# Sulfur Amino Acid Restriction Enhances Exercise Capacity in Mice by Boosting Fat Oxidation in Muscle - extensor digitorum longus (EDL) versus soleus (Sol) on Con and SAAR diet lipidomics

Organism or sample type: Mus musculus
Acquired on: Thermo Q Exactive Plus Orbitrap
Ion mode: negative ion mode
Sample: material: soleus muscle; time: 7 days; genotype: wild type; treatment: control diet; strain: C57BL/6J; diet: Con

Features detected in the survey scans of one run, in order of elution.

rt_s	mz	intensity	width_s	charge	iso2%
393	473.240	1.4e6	25	-	-
393	453.190	1.3e6	19	-	-
393	539.227	1.0e6	24	-	-
393	399.239	8.7e5	39	-	-
393	323.150	8.6e5	26	-	-
393	351.182	7.2e5	22	-	-
393	597.270	7.2e5	31	-	-
393	229.181	7.1e5	31	-	-
393	401.219	5.7e5	33	-	-
393	459.225	5.0e5	38	-	-
393	267.124	4.9e5	22	-	-
393	695.386	4.8e5	17	-	-
393	237.113	4.8e5	8	-	-
393	835.434	4.8e5	6	-	-
393	473.217	4.5e5	7	-	-
393	417.250	4.0e5	25	-	-
393	510.219	3.7e5	45	-	-
393	723.344	3.5e5	44	-	-
393	669.291	3.4e5	21	-	-
393	919.474	3.2e5	8	-	-
394	311.169	1.2e6	7	-	-
394	325.166	1.0e6	50	-	-
394	265.148	1.0e6	8	-	-
394	711.344	9.9e5	22	1	-
394	325.185	8.9e5	8	-	-
394	733.344	8.9e5	12	-	-
394	668.086	8.5e5	11	-	-
394	761.398	8.3e5	8	-	-
394	365.197	8.0e5	40	-	-
394	421.226	8.0e5	8	-	-
394	702.319	7.8e5	11	-	-
394	693.371	7.5e5	25	-	-
394	383.244	7.3e5	61	-	-
394	383.172	7.2e5	8	-	-
394	339.200	6.8e5	6	-	-
394	297.153	6.4e5	7	-	-
394	767.407	6.3e5	24	-	-
394	559.276	5.9e5	31	-	-
394	721.402	5.8e5	21	-	-
394	221.155	5.5e5	10	-	-
